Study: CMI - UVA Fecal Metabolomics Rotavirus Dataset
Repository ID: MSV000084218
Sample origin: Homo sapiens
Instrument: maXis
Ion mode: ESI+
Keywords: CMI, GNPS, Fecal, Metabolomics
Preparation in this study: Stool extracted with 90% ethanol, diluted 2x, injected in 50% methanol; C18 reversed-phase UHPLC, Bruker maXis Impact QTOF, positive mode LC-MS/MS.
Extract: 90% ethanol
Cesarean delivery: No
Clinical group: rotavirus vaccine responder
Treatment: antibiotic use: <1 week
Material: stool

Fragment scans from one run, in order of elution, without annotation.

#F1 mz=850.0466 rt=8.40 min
strong (>30%): 807.997 808.999
medium (5-30%): 108.088 164.958 227.936 229.921 245.938 319.932 342.917 675.975 747.511 807.827 810.011 850.048

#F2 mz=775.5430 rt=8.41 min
strong (>30%): 81.031 99.081 117.093 175.135 186.126 233.181 291.214 371.247 389.248 447.290 505.333 679.454 693.995 737.500

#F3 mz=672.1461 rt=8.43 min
strong (>30%): 81.028 87.043 99.079 102.101 108.087 117.093 175.133 186.123 224.170 233.180 505.341
medium (5-30%): 79.063 166.124 367.272

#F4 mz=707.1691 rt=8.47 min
strong (>30%): 707.170
medium (5-30%): 167.056 223.062 225.041 299.062 301.060 341.023 355.074 359.029 365.139 372.107 373.099 431.091 447.117

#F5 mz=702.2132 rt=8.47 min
strong (>30%): 149.044 207.037 223.060 225.041 266.999 285.011 297.084 355.071 359.026 371.105 372.106 430.091
medium (5-30%): 281.052 356.066

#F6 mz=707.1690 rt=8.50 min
strong (>30%): 707.173
medium (5-30%): 95.083 179.075 207.032 223.071 225.043 266.995 307.112 365.138 366.137 373.093 487.302 687.135 704.696

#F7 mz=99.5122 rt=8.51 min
strong (>30%): 88.004 97.009
medium (5-30%): 79.000 83.997 89.000

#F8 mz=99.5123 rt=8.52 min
strong (>30%): 88.004 97.010
medium (5-30%): 78.998 89.002 98.004

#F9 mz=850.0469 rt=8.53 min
strong (>30%): 808.002
medium (5-30%): 125.001 223.093 243.947 245.935 246.925 248.919 271.168 297.938 563.958 675.981 808.998 847.509 850.056

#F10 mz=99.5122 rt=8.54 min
strong (>30%): 88.004 97.010 98.007
medium (5-30%): 78.999 89.001 91.010 91.949

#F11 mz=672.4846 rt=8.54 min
strong (>30%): 81.030 87.043 108.086 115.074 117.090 137.110 166.127 175.132 186.126 195.147 233.174 505.332 563.382
medium (5-30%): 118.091

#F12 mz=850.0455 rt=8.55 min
strong (>30%): 808.001
medium (5-30%): 123.045 209.082 225.934 227.927 245.938 248.914 284.819 299.296 471.961 537.267 543.968 675.983 809.003

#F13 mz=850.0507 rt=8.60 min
strong (>30%): 808.003
medium (5-30%): 187.938 202.975 205.160 228.909 245.941 248.915 317.941 319.934 345.054 635.997 675.980 676.964 809.000

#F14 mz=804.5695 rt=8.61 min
strong (>30%): 117.089 157.104 175.136 186.123 215.146 389.251 505.332
medium (5-30%): 87.043 99.081 447.296 448.287 563.376 679.465 737.500

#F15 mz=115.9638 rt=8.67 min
strong (>30%): 115.965
medium (5-30%): 92.947

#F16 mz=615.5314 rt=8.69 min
strong (>30%): 615.541
medium (5-30%): 117.066 122.072 174.090 239.088 244.200 247.253 265.999 296.225 297.013 376.958 410.994 541.405 604.606

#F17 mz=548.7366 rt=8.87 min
strong (>30%): 108.087 117.090 175.131
medium (5-30%): 87.043 97.063 99.079 101.092 115.074 121.105 137.104 157.119 233.172 541.399 545.409

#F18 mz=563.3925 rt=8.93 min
strong (>30%): 81.030 117.091 157.103 175.134 186.127 389.251 409.271 438.296 447.294
medium (5-30%): 233.173 282.277 313.199 331.209 561.387

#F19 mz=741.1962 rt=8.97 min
strong (>30%): 149.046 239.096 299.063
medium (5-30%): 147.066 167.056 225.045 281.053 283.032 300.066 301.065 344.977 359.028 415.037 429.092

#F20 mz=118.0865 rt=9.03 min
strong (>30%): 118.085
medium (5-30%): 76.932 94.942 115.963

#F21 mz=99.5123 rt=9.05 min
strong (>30%): 88.004 97.010
medium (5-30%): 79.002 79.997 84.944

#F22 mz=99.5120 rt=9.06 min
strong (>30%): 88.002 97.009
medium (5-30%): 78.996 87.985 97.960 98.006

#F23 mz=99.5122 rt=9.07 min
strong (>30%): 88.003 97.009 98.006
medium (5-30%): 79.003 80.995 88.092 89.001 92.951 95.954

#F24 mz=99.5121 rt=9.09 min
strong (>30%): 88.003 97.010
medium (5-30%): 78.999 89.004

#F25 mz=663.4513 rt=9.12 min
strong (>30%): 327.079 383.143 439.202 440.204 495.266 551.331 607.393 663.453
medium (5-30%): 83.084 251.049 384.148 496.272 552.331 608.389

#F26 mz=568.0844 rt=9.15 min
strong (>30%): 87.042 108.087 117.091 175.134 565.334
medium (5-30%): 79.066 99.081 101.093 137.105 176.137 233.173 282.280 283.285 566.340

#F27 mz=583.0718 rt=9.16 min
strong (>30%): 81.031 157.108 186.125 389.254 409.266 447.292 581.368
medium (5-30%): 107.083 117.089 263.240 313.204 438.286 467.808 505.338

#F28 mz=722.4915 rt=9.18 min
strong (>30%): 327.078 439.201 495.269 496.273 607.380 663.450 664.455
medium (5-30%): 87.047 152.064 208.030 265.272 277.222 383.143 608.380

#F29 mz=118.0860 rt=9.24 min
strong (>30%): 118.084
medium (5-30%): 76.933 78.931 94.941

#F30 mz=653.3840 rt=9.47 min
strong (>30%): 337.108 653.387
medium (5-30%): 132.100 264.266
weak (<5%): 85.100 175.137 204.968 223.095 255.154 265.264 293.899 311.297 338.108 339.113

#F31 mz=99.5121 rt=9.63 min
strong (>30%): 97.009 98.006
medium (5-30%): 88.003 89.002

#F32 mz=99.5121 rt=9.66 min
strong (>30%): 97.011 98.008
medium (5-30%): 78.998 83.999 88.005 89.001 93.945

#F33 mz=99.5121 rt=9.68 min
strong (>30%): 78.999 97.009 98.006
medium (5-30%): 80.939 83.996 88.002 93.008 96.985

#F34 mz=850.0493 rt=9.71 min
strong (>30%): 807.999
medium (5-30%): 215.179 228.911 245.938 297.932 543.954 563.972 635.985 675.978 684.649 684.673 685.651 694.993 809.006

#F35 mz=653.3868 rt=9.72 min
strong (>30%): 264.267 337.106 653.386
medium (5-30%): 109.098 265.273 282.282 338.107 632.638 633.645
weak (<5%): 111.040 250.131 252.271 255.115 262.131

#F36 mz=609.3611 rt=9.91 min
strong (>30%): 609.363
medium (5-30%): 83.084
weak (<5%): 95.081 117.090 123.119 135.116 137.055 199.057 268.282 271.144 297.279 591.622 606.417 607.394

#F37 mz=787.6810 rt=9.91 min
strong (>30%): 785.474 787.677
medium (5-30%): 137.109 176.967 784.200
weak (<5%): 169.014 187.042 193.109 443.211 483.301 505.424 621.427 744.220 783.886
